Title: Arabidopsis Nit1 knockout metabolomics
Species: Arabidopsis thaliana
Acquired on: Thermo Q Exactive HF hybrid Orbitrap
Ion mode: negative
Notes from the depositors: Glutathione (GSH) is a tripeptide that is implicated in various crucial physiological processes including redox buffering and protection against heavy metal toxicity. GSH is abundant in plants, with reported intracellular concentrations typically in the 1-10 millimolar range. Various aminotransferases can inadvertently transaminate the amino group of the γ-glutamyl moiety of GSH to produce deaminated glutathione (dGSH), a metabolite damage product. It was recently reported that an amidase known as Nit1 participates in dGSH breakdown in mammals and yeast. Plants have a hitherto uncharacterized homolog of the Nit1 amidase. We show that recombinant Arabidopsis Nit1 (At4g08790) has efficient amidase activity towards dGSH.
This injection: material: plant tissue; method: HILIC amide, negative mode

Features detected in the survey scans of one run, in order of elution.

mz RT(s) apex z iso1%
490.1604 373 7.0e5 - -
393.1341 373 6.3e5 - -
384.0613 373 4.5e5 - -
376.0744 373 3.5e5 - -
106.9792 373 3.9e5 - -
81.9517 374 9.5e5 - -
217.0347 374 7.8e5 - -
196.0943 374 6.8e5 - -
80.9637 374 6.1e5 - -
97.2762 375 3.3e6 - -
93.9717 375 2.1e6 - -
533.1456 375 1.6e6 - -
81.9519 375 1.5e6 - -
106.9796 375 9.3e5 - -
191.7966 375 5.6e5 - -
136.0061 375 5.2e5 - -
190.7882 375 3.1e6 - -
197.3932 375 2.8e6 - -
97.2782 375 1.5e6 - -
196.3396 375 5.1e5 - -
190.9271 375 4.7e5 - -
193.3065 376 3.0e6 - -
194.7950 376 2.5e6 - -
122.9745 376 1.3e6 - -
528.1762 376 5.3e5 - -
193.3092 377 2.0e6 - -
194.7917 377 1.8e6 - -
195.1012 377 8.3e5 - -
80.9637 377 4.0e5 - -
293.9746 378 2.6e6 - -
530.0829 378 7.4e5 - -
384.0611 378 5.5e5 - -
404.0878 378 5.2e5 - -
376.0745 378 4.8e5 - -
96.5206 378 2.8e5 - -
432.1547 378 3.7e6 1 22
666.2453 378 1.6e6 - -
368.0659 378 1.1e6 - -
365.1242 378 1.0e6 - -
560.2032 378 5.2e5 - -
194.1005 379 2.8e6 - -
144.9224 379 3.0e5 - -
100.9324 379 1.0e6 - -
374.0768 379 8.5e5 - -
223.1336 379 5.5e5 - -
237.0979 379 3.2e5 - -
411.0881 380 2.1e6 - -
223.0246 380 1.5e6 1 12
427.0618 380 1.4e6 - -
300.0937 380 8.4e5 - -
473.2030 380 8.2e5 - -
231.9315 380 7.4e5 - -
262.0375 380 5.5e5 - -
415.1241 380 4.5e5 - -
667.2488 380 4.1e5 - -
96.5188 380 3.8e5 - -
610.1826 380 3.0e5 - -
565.1573 380 2.9e5 - -
187.9413 380 2.9e5 - -
273.0749 380 2.8e5 - -
194.0404 380 1.5e6 - -
133.0495 380 1.2e6 - -
166.0502 380 5.1e5 - -
213.0781 380 4.2e5 - -
328.1039 380 3.8e5 - -
615.2475 380 3.4e5 - -
693.2201 381 4.0e5 - -
663.2091 381 3.9e6 1 31
514.1570 381 2.2e6 1 26
468.1514 381 9.4e5 - -
129.0182 381 7.7e5 - -
99.0075 381 5.8e5 - -
531.0999 381 4.4e5 1 23
115.9195 381 3.1e5 - -
189.0302 382 3.5e5 - -
361.1145 382 2.7e5 - -
490.1604 382 2.9e5 - -
91.0024 382 1.9e6 1 4
666.2451 383 2.9e6 1 34
427.1976 383 1.5e6 1 23
473.2032 383 8.4e5 1 28
534.1830 383 6.2e5 1 22
471.1873 383 4.1e5 1 27
617.2627 383 1.4e6 1 41
99.0075 383 5.8e5 - -
682.2401 383 5.3e5 1 33
71.0125 383 3.2e5 - -
481.0597 384 1.6e6 1 19
475.2189 384 8.7e5 1 20
812.3204 384 7.8e5 1 49
242.0517 384 6.7e5 - -
139.9835 384 4.2e5 - -
612.2345 384 3.0e5 1 31
668.2609 384 5.2e5 1 42
423.0944 385 2.5e6 1 13
101.0232 385 4.5e5 - -
428.0870 385 3.4e5 1 19
335.1351 385 1.6e6 1 16
528.1761 385 1.3e6 1 23
258.0620 385 1.0e6 1 13
